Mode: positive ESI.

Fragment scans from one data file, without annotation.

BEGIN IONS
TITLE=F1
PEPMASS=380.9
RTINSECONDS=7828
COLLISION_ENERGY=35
235.0 21
247.0 20
291.0 53
292.6 19
308.3 19
320.4 33
324.9 19
335.8 19
337.0 23
339.1 32
340.0 26
352.4 36
353.1 31
357.9 29
362.2 51
363.2 60
371.5 29
380.9 100
END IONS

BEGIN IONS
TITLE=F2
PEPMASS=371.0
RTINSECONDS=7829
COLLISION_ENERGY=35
283.4 5
296.9 6
310.2 4
311.2 5
327.0 10
329.0 6
329.9 7
347.8 26
352.5 8
353.2 9
355.1 100
358.9 6
370.7 17
END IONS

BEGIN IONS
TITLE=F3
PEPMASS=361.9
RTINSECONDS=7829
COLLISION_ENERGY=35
245.1 43
246.1 35
287.2 30
288.1 50
289.1 46
290.0 63
300.9 45
302.3 37
303.9 68
305.8 32
316.9 49
317.9 100
319.8 56
335.1 30
338.0 64
338.8 46
343.1 51
344.0 69
END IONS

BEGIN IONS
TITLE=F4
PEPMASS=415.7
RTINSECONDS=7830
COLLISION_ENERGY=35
118.9 28
287.1 31
296.8 31
327.1 74
328.2 30
342.9 39
344.0 31
344.8 100
346.0 33
370.9 31
372.0 65
372.9 37
373.8 55
387.0 31
391.9 47
397.1 90
398.1 41
406.3 28
END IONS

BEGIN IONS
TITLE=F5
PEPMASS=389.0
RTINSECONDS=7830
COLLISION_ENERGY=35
245.9 25
261.0 33
261.9 35
270.6 47
316.0 87
316.9 27
328.1 52
329.0 41
330.1 49
343.9 58
345.2 28
346.0 35
347.2 34
348.0 33
365.8 63
370.3 74
371.1 100
389.0 67
END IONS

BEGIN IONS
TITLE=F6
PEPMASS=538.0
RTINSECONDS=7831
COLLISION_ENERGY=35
281.1 29
282.0 30
283.1 16
298.8 46
299.9 42
300.9 17
416.1 6
519.9 100
521.0 45
END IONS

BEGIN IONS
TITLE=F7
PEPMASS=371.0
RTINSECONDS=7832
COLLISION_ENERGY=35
297.2 5
299.2 6
310.1 10
311.1 5
327.2 4
329.1 8
346.9 4
347.9 15
352.3 5
353.1 9
355.1 100
370.9 16
END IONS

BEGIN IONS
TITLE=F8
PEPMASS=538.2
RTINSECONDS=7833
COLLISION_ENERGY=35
281.1 34
282.0 28
283.1 18
298.7 48
299.8 38
300.8 25
416.2 6
417.2 5
519.9 100
521.0 69
END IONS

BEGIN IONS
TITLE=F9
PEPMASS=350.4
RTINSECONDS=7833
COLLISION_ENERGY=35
232.9 25
260.0 26
262.0 19
273.2 22
275.1 21
276.1 24
290.0 34
292.3 22
305.3 22
306.0 47
307.1 24
308.9 37
322.0 29
326.1 25
326.8 100
328.0 21
332.0 54
333.1 17
END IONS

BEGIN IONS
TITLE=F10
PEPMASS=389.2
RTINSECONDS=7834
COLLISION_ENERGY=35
246.0 24
261.0 57
262.0 29
271.1 31
303.0 20
316.0 84
316.9 84
319.8 22
329.1 57
330.1 32
343.8 31
345.0 36
346.1 38
348.0 67
360.8 24
365.0 35
365.8 100
371.1 97
END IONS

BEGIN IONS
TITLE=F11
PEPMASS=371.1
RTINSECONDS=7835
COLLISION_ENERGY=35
259.1 6
310.9 5
329.0 4
347.8 17
353.1 9
355.2 100
370.9 11
END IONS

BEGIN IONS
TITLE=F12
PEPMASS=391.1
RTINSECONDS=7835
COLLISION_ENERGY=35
148.9 100
167.0 23
260.9 6
261.9 6
263.1 8
279.0 38
300.8 4
318.1 12
319.0 11
330.0 4
346.5 12
347.4 5
348.0 6
350.1 5
367.9 12
372.3 8
373.0 11
389.3 4
END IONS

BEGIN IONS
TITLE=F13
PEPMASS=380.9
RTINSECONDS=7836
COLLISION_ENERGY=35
263.0 19
264.9 17
275.0 20
291.0 42
291.9 19
308.1 17
309.0 24
315.9 19
321.1 26
323.9 31
324.9 29
336.1 19
338.9 37
339.9 30
352.8 43
361.9 51
363.0 55
380.5 100
END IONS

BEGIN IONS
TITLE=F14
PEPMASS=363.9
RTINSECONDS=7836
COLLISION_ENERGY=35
149.0 17
247.0 19
247.9 16
290.1 27
305.3 17
306.1 69
307.0 21
307.8 15
318.9 37
319.9 100
321.1 19
322.1 24
335.8 18
339.8 38
340.8 24
345.2 24
346.1 19
363.9 41
END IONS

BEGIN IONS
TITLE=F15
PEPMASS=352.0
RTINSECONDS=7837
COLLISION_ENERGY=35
262.0 7
275.2 7
277.4 8
282.2 100
292.0 16
296.0 10
307.9 15
308.9 15
310.1 25
310.9 11
324.0 13
327.9 7
328.8 16
333.2 11
334.0 38
337.2 11
346.7 6
351.8 22
END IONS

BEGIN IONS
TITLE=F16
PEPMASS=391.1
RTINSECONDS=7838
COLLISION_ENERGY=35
148.9 100
167.0 21
260.6 9
262.0 4
278.4 7
279.1 27
316.9 4
318.0 13
318.9 10
331.0 10
332.2 4
347.0 5
349.9 14
362.9 7
367.8 14
373.1 11
374.1 7
390.9 25
END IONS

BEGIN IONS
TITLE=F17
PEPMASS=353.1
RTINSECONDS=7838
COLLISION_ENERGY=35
262.9 13
274.9 17
280.8 12
282.3 100
283.2 33
293.1 15
308.1 12
308.9 24
310.0 18
310.9 17
312.0 37
324.8 15
326.4 18
328.9 23
329.7 78
335.0 75
343.5 13
352.7 71
END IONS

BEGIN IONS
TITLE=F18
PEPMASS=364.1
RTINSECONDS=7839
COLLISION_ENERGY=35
246.6 12
247.9 9
278.9 9
288.1 11
290.0 9
291.8 13
304.0 9
306.0 64
308.4 8
318.8 13
320.0 100
321.1 10
322.0 10
323.0 11
336.0 14
340.8 24
346.0 20
363.7 18
END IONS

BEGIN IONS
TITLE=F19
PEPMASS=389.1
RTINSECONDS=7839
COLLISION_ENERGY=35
261.0 51
271.0 48
296.9 19
299.2 22
315.9 47
316.9 66
318.0 21
329.1 41
330.2 39
344.2 27
345.1 21
348.0 42
362.7 17
365.5 100
370.5 19
371.1 69
376.7 19
388.9 89
END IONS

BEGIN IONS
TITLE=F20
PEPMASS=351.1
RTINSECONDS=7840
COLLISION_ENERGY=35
246.9 12
272.9 17
274.8 42
276.9 19
291.1 19
293.0 18
306.8 57
307.9 28
308.8 27
310.0 44
322.3 17
322.9 39
325.0 13
327.2 20
327.8 100
332.9 40
348.0 12
351.0 36
END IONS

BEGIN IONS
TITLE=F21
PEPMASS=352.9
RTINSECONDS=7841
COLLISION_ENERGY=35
236.0 12
274.8 15
280.8 10
282.2 100
283.3 17
292.1 9
308.0 18
308.9 21
309.9 12
311.0 24
312.0 23
324.9 10
326.7 9
329.0 26
330.0 33
334.1 35
335.1 28
352.9 18
END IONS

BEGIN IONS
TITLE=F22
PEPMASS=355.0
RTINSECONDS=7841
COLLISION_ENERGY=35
266.9 24
268.8 7
285.0 100
310.3 4
311.0 9
313.9 6
326.9 5
331.9 12
337.0 10
339.1 7
344.7 7
354.8 17
END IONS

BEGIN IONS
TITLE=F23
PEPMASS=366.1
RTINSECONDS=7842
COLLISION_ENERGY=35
148.9 14
245.1 14
249.5 14
276.0 18
277.1 13
277.9 15
289.5 15
293.8 19
306.1 28
308.0 26
321.0 18
321.6 25
322.5 34
325.0 24
337.9 20
342.7 37
347.9 100
366.2 42
END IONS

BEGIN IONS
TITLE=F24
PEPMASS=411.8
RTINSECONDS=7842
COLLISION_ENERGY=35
292.0 16
337.0 20
350.0 13
351.0 13
352.0 17
367.7 74
368.8 45
370.1 65
385.1 16
385.9 57
386.9 34
387.9 100
388.8 19
393.2 24
394.1 26
396.1 14
397.1 21
412.0 36
END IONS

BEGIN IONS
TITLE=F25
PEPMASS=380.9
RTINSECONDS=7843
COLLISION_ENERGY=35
261.0 24
290.3 32
291.2 73
292.9 38
306.9 28
320.3 47
324.0 44
325.0 28
337.0 36
338.8 23
339.9 73
352.9 69
357.1 46
357.8 74
362.0 51
363.0 100
366.3 28
381.0 65
END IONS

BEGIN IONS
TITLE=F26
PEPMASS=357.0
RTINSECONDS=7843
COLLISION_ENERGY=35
249.0 10
267.0 22
268.1 21
269.1 22
284.9 39
286.0 45
286.9 100
296.1 14
297.0 40
312.4 15
313.4 9
314.9 14
315.9 11
328.9 11
333.7 18
338.9 47
341.2 10
356.9 89
END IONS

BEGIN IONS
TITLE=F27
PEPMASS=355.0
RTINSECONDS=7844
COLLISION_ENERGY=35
265.0 5
267.1 25
268.9 5
285.0 100
310.8 10
314.0 4
327.0 5
332.0 8
337.1 6
339.2 9
344.3 5
344.9 6
354.8 18
END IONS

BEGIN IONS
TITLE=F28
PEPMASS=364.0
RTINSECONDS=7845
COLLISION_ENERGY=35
148.9 12
246.5 17
247.5 11
248.2 14
274.0 14
289.6 20
291.1 13
304.2 14
306.2 55
318.8 23
319.9 100
320.9 21
323.0 13
336.3 22
340.1 18
340.9 17
345.9 44
363.9 20
END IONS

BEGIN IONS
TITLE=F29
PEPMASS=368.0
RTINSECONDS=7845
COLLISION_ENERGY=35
148.9 21
177.0 40
249.9 21
277.8 24
293.9 38
295.9 19
298.0 11
306.2 13
311.9 11
324.1 36
325.9 11
326.8 25
340.1 12
342.1 11
344.7 64
345.7 11
349.9 100
362.3 10
END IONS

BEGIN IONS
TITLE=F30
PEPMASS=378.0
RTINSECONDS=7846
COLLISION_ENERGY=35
248.0 15
262.0 15
262.9 12
265.8 30
287.9 20
304.1 15
305.2 21
305.9 19
317.7 31
322.0 81
333.1 29
334.0 100
336.9 25
350.0 23
354.7 15
359.4 23
360.3 23
377.9 33
END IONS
